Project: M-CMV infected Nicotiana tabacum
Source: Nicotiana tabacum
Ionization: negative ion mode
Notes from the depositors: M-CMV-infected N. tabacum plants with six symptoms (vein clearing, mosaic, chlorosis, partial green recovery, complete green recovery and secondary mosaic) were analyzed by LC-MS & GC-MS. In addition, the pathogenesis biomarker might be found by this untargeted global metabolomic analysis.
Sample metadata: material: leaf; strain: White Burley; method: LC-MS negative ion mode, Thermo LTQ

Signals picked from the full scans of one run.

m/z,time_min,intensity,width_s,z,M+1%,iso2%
848.3,5.92,3.8e3,9,-,-,-
354.6,5.92,2.2e3,6,-,-,-
425.6,5.92,2.2e3,3,-,-,-
555.5,5.92,2.1e3,4,-,-,-
903.9,5.92,1.9e3,6,-,-,-
462.6,5.92,1.5e3,7,-,-,-
407.5,5.92,1.3e3,8,-,-,-
936.6,5.92,1.2e3,2,-,-,-
713.6,5.92,9.2e2,5,-,-,-
732.8,5.93,4.3e3,19,-,-,-
698.7,5.93,3.2e3,4,-,-,-
634.3,5.93,2.5e3,3,-,-,-
613.4,5.93,2.3e3,4,-,-,-
711.5,5.93,2.0e3,7,-,-,-
727.6,5.93,1.6e3,2,-,-,-
443.5,5.93,1.3e3,9,-,-,-
487.7,5.93,1.2e3,4,-,-,-
604.7,5.93,1.2e3,7,-,-,-
235.3,5.93,1.2e3,5,-,-,-
134.1,5.93,1.1e3,6,-,-,-
918.0,5.93,9.2e2,4,-,-,-
722.6,5.93,8.8e2,4,-,-,-
511.5,5.93,7.5e2,9,-,-,-
395.5,5.94,3.4e3,7,-,-,-
866.2,5.94,3.2e3,4,-,-,-
199.2,5.94,3.0e3,19,-,-,-
381.5,5.94,2.3e3,6,-,-,-
580.5,5.94,1.8e3,3,-,-,-
434.6,5.94,1.2e3,3,-,-,-
657.7,5.94,9.4e2,5,-,-,-
509.4,5.94,7.8e2,10,-,-,-
495.5,5.94,2.9e3,9,1,36,-
581.6,5.94,2.1e3,2,-,-,-
529.7,5.94,1.8e3,12,-,-,-
507.4,5.94,1.5e3,4,-,-,-
548.8,5.94,1.4e3,9,-,-,-
812.6,5.94,1.1e3,7,-,-,-
494.6,5.95,3.8e3,2,-,-,-
723.7,5.95,3.2e3,13,-,-,-
895.5,5.95,2.5e3,3,-,-,-
605.7,5.95,1.5e3,2,-,-,-
597.6,5.95,1.5e3,10,-,-,-
927.8,5.95,1.4e3,4,-,-,-
689.7,5.95,1.3e3,4,-,-,-
528.6,5.95,1.2e3,4,-,-,-
182.1,5.95,9.5e2,3,-,-,-
391.3,5.95,9.4e2,6,-,-,-
916.4,5.95,7.5e2,3,-,-,-
313.3,5.95,7.2e2,6,-,-,-
384.6,5.96,2.5e3,3,-,-,-
891.8,5.96,2.2e3,5,-,-,-
608.6,5.96,1.3e3,4,-,-,-
863.4,5.97,4.7e3,4,-,-,-
383.5,5.97,4.7e3,4,-,-,-
787.6,5.97,3.3e3,5,-,-,-
106.3,5.97,2.6e3,7,-,-,-
640.6,5.97,1.6e3,11,-,-,-
902.0,5.97,1.5e3,5,-,-,-
625.0,5.97,1.5e3,4,-,-,-
754.8,5.97,1.3e3,9,-,-,-
132.1,5.97,6.6e2,4,-,-,-
505.6,5.97,2.1e3,10,-,-,-
849.5,5.97,1.8e3,18,-,-,-
502.6,5.97,1.6e3,11,-,-,-
535.4,5.97,1.2e3,10,-,-,-
685.7,5.97,9.3e2,4,-,-,-
856.8,5.98,4.4e3,6,-,-,-
527.6,5.98,3.0e3,4,-,-,-
711.7,5.98,2.2e3,10,-,-,-
433.6,5.98,2.2e3,6,-,-,-
894.8,5.98,1.7e3,4,-,-,-
879.6,5.98,1.7e3,7,-,-,-
937.4,5.98,1.6e3,7,-,-,-
865.7,5.99,3.2e3,7,-,-,-
696.6,5.99,2.9e3,7,-,-,-
399.1,5.99,2.1e3,3,-,-,-
734.8,5.99,2.0e3,8,-,-,-
228.4,5.99,1.6e3,5,-,-,-
498.5,5.99,1.5e3,2,-,-,-
571.7,5.99,1.4e3,5,-,-,-
125.0,5.99,1.0e3,11,-,-,-
749.4,6.00,4.6e3,5,-,-,-
501.5,6.00,4.0e3,5,-,-,-
241.3,6.00,3.9e3,5,-,-,-
866.6,6.00,3.4e3,6,-,-,-
242.3,6.00,3.1e3,13,-,-,-
902.8,6.00,2.2e3,6,-,-,-
880.5,6.00,1.9e3,9,-,-,-
411.6,6.00,1.9e3,9,-,-,-
451.5,6.00,1.7e3,4,-,-,-
563.7,6.00,1.5e3,11,-,-,-
970.7,6.00,1.5e3,4,-,-,-
739.7,6.00,1.4e3,5,-,-,-
585.6,6.00,1.3e3,5,-,-,-
657.5,6.00,1.1e3,4,-,-,-
889.8,6.00,1.1e3,6,-,-,-
299.5,6.00,1.1e3,12,-,-,-
189.1,6.00,8.9e2,12,-,-,-
593.6,6.00,8.6e2,3,-,-,-
635.0,6.00,4.4e3,21,-,-,-
479.7,6.00,4.0e3,7,-,-,-
315.3,6.00,2.1e3,4,-,-,-
634.3,6.00,1.6e3,5,-,-,-
679.0,6.00,1.4e3,3,-,-,-
850.5,6.00,1.2e3,6,1,72,-
690.9,6.00,1.1e3,2,-,-,-
341.4,6.00,9.9e2,8,-,-,-
626.7,6.00,9.2e2,5,-,-,-
631.7,6.00,8.8e2,5,-,-,-
476.6,6.01,4.3e3,7,-,-,-
765.6,6.01,3.4e3,6,-,-,-
764.8,6.01,1.8e3,7,-,-,-
953.2,6.01,1.2e3,3,-,-,-
982.0,6.01,1.1e3,7,-,-,-
503.6,6.01,9.2e2,8,-,-,-
382.7,6.01,8.3e2,2,-,-,-
659.0,6.02,4.1e3,8,-,-,-
798.7,6.02,3.5e3,2,-,-,-
866.0,6.02,2.8e3,4,-,-,-
575.5,6.02,2.7e3,7,-,-,-
243.1,6.02,2.3e3,19,-,-,-
810.6,6.02,2.1e3,3,1,63,-
515.5,6.02,1.7e3,6,-,-,-
906.8,6.02,1.7e3,5,-,-,-
553.7,6.02,1.7e3,3,-,-,-
608.8,6.02,1.3e3,4,-,-,-
935.2,6.02,1.3e3,8,-,-,-
439.6,6.02,1.2e3,7,-,-,-
951.1,6.02,1.2e3,6,1,92,-
691.8,6.02,1.1e3,15,-,-,-
235.2,6.02,9.2e2,6,-,-,-
327.4,6.03,3.5e3,5,-,-,-
431.6,6.03,3.0e3,3,1,45,-
371.3,6.03,2.8e3,2,-,-,-
282.5,6.03,2.6e3,14,-,-,-
587.7,6.03,1.3e3,8,-,-,-
462.6,6.03,1.1e3,14,-,-,-
193.2,6.03,1.1e3,2,-,-,-
160.1,6.03,1.0e3,7,-,-,-
483.5,6.03,1.0e3,6,-,-,-
707.6,6.03,1.0e3,5,-,-,-
934.2,6.03,7.4e2,6,-,-,-
139.1,6.03,7.1e2,8,-,-,-
389.1,6.04,4.5e3,19,-,-,-
437.5,6.04,3.9e3,11,-,-,-
797.7,6.04,2.7e3,7,-,-,-
547.6,6.04,2.2e3,7,-,-,-
649.6,6.04,2.2e3,6,-,-,-
953.7,6.04,1.9e3,8,-,-,-
521.6,6.04,1.6e3,18,-,-,-
915.6,6.04,1.4e3,4,1,88,-
913.5,6.04,1.2e3,5,-,-,-
947.3,6.04,1.2e3,3,-,-,-
923.7,6.04,1.1e3,2,-,-,-
572.8,6.04,6.7e2,3,-,-,-
354.6,6.04,2.2e3,7,-,-,-
920.6,6.04,1.5e3,2,-,-,-
429.3,6.04,1.5e3,4,-,-,-
888.1,6.04,1.4e3,7,-,-,-
801.8,6.04,1.3e3,5,-,-,-
489.6,6.04,9.6e2,14,-,-,-
588.8,6.04,9.4e2,5,-,-,-
579.6,6.04,7.2e2,4,-,-,-
349.5,6.05,3.1e3,4,-,-,-
904.7,6.05,2.9e3,9,-,-,-
567.6,6.05,2.6e3,2,-,-,-
641.0,6.05,1.5e3,4,-,-,-
968.7,6.05,1.4e3,5,-,-,-
88.0,6.05,1.1e3,16,-,-,-
353.8,6.06,4.0e3,5,-,-,-
867.2,6.06,3.1e3,5,-,-,-
856.5,6.06,2.6e3,2,-,-,-
654.8,6.06,2.4e3,10,-,-,-
756.7,6.06,1.4e3,13,-,-,-
825.7,6.06,1.3e3,5,-,-,-
576.6,6.06,1.3e3,9,-,-,-
407.4,6.06,1.2e3,4,-,-,-
169.1,6.06,1.1e3,28,-,-,-
878.7,6.06,7.2e2,3,-,-,-
873.0,6.07,3.4e3,5,-,-,-
911.4,6.07,3.2e3,6,1,45,-
757.6,6.07,3.1e3,6,-,-,-
730.9,6.07,2.2e3,17,-,-,-
370.8,6.07,2.0e3,5,-,-,-
393.2,6.07,2.0e3,2,-,-,-
891.8,6.07,1.6e3,4,-,-,-
298.6,6.07,1.3e3,7,-,-,-
679.8,6.07,1.3e3,3,-,-,-
917.7,6.07,1.3e3,12,-,-,-
952.8,6.07,1.1e3,3,-,-,-
685.7,6.07,9.3e2,4,-,-,-
713.7,6.07,9.1e2,8,-,-,-
684.9,6.07,7.4e2,4,-,-,-
983.0,6.07,6.5e2,4,-,-,-
651.8,6.08,3.7e3,18,-,-,-
894.2,6.08,3.1e3,12,-,-,-
343.5,6.08,3.1e3,14,-,-,-
415.5,6.08,2.5e3,3,-,-,-
352.5,6.08,2.1e3,10,-,-,-
485.5,6.08,2.0e3,4,-,-,-
